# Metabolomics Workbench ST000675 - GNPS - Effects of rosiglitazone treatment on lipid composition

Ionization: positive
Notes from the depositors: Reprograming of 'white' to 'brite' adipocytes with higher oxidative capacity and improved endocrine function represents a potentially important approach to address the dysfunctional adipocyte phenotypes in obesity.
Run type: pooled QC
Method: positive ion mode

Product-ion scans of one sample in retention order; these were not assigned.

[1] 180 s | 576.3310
119.086 | 33; 133.065 | 7
135.083 | 3; 207.103 | 2
235.140 | 4; 263.129 | 12
307.104 | 2; 307.120 | 4
397.203 | 9; 411.175 | 5
411.186 | 6; 464.986 | 2
531.271 | 100; 576.330 | 50

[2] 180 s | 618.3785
88.115 | 43; 119.092 | 2
133.066 | 2; 161.122 | 12
263.125 | 3; 523.064 | 11
573.317 | 22; 618.373 | 100

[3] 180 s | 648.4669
89.059 | 2; 111.045 | 2
118.085 | 1; 133.088 | 5
177.113 | 4; 239.147 | 13
239.175 | 1; 309.278 | 11
331.177 | 5; 631.374 | 1
631.442 | 93; 631.471 | 5
631.494 | 1; 648.466 | 100

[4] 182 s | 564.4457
89.060 | 2; 173.083 | 1
309.279 | 100; 444.202 | 2
519.252 | 5; 547.297 | 4
547.320 | 3; 547.417 | 17
547.435 | 7; 564.442 | 60

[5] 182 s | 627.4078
97.078 | 4; 203.144 | 2
219.175 | 26; 356.073 | 1
463.168 | 4; 505.175 | 3
521.189 | 6; 567.183 | 12
627.406 | 100

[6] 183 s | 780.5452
133.084 | 1; 143.150 | 2
184.074 | 1; 309.280 | 8
371.219 | 3; 720.429 | 3
763.518 | 47; 780.543 | 100

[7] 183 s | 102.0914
58.069 | 11; 60.048 | 100
60.085 | 19; 72.083 | 2
74.099 | 7; 102.093 | 94

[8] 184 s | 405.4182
59.065 | 3; 322.217 | 25
323.218 | 7; 323.237 | 5
345.226 | 19; 363.205 | 18
405.419 | 100

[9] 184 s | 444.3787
59.059 | 6; 310.217 | 31
323.216 | 6; 323.237 | 6
324.227 | 100; 383.255 | 16
384.221 | 3

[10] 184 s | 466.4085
343.192 | 5; 405.225 | 6
406.218 | 37; 406.234 | 100
425.126 | 12; 425.169 | 12
425.194 | 24; 431.269 | 53
449.381 | 85

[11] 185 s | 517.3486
119.082 | 17; 119.094 | 5
132.043 | 5; 133.065 | 10
193.051 | 9; 261.122 | 11
283.265 | 44; 310.280 | 4
338.207 | 20; 391.308 | 13
455.356 | 28; 473.358 | 10
499.349 | 24; 517.355 | 100

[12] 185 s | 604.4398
89.062 | 4; 111.045 | 3
133.086 | 3; 177.108 | 2
195.126 | 7; 287.152 | 6
309.284 | 5; 375.287 | 1
587.334 | 2; 587.417 | 100
604.441 | 49

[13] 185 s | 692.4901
133.087 | 3; 177.112 | 1
241.210 | 1; 283.187 | 1
309.280 | 89; 393.287 | 1
393.306 | 1; 675.471 | 100
692.495 | 89

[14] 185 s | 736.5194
100.109 | 2; 133.080 | 1
133.093 | 1; 309.279 | 22
327.203 | 6; 392.137 | 3
485.374 | 1; 718.482 | 1
719.493 | 60; 736.522 | 100

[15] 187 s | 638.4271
59.065 | 14; 147.120 | 4
337.030 | 8; 393.083 | 11
394.089 | 14; 470.109 | 12
525.195 | 19; 526.148 | 6
526.164 | 11; 526.192 | 4
582.246 | 94; 593.365 | 4
621.301 | 32; 638.425 | 100

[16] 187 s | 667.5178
309.210 | 28; 323.226 | 29
341.235 | 2; 383.251 | 4
607.473 | 4; 607.500 | 15
625.515 | 1; 667.517 | 100

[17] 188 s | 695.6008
59.063 | 2; 350.193 | 2
350.309 | 2; 351.308 | 100
580.535 | 5; 678.495 | 1
695.601 | 22

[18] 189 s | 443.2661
309.217 | 23; 323.227 | 100
341.235 | 4; 383.248 | 21
383.290 | 9; 443.267 | 58

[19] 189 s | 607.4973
301.068 | 5; 323.227 | 100
341.245 | 11; 367.293 | 4
487.239 | 8; 607.505 | 24

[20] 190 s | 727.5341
309.210 | 20; 323.225 | 16
327.220 | 3; 382.266 | 1
383.255 | 10; 443.270 | 20
454.255 | 2; 607.496 | 8
615.483 | 1; 649.518 | 1
667.517 | 100; 668.524 | 2
692.487 | 2; 727.528 | 8

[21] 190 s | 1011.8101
309.210 | 11; 383.247 | 6
401.253 | 2; 635.488 | 4
653.476 | 1; 653.501 | 1
667.517 | 100; 727.539 | 12
951.690 | 3; 1011.805 | 98

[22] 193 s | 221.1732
57.076 | 13; 62.983 | 80
91.057 | 32; 98.978 | 33
143.057 | 100; 149.023 | 41
161.094 | 35; 193.161 | 23

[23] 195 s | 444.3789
59.064 | 33; 59.088 | 1
310.222 | 2; 323.220 | 1
324.229 | 8; 384.252 | 2
399.255 | 3; 427.346 | 1
444.380 | 100

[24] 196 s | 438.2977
109.103 | 9; 113.001 | 24
169.027 | 100; 403.317 | 13
421.263 | 26; 421.279 | 67
438.292 | 54

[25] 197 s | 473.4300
59.067 | 11; 88.118 | 14
279.202 | 3; 353.231 | 19
411.181 | 10; 411.198 | 16
413.260 | 100; 473.432 | 51

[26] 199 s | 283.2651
102.969 | 100; 112.053 | 11
114.961 | 57; 140.069 | 33
162.985 | 9; 227.085 | 21

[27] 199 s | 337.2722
216.870 | 14; 217.021 | 10
337.274 | 100

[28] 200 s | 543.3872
81.079 | 2; 121.099 | 4
309.258 | 9; 309.280 | 100
483.203 | 31

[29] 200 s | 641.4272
203.145 | 5; 219.174 | 100
581.378 | 4

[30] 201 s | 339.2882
98.976 | 11; 143.150 | 3
158.997 | 4; 219.016 | 15
252.147 | 5; 256.162 | 6
278.948 | 3; 279.091 | 5
279.181 | 6; 339.290 | 100
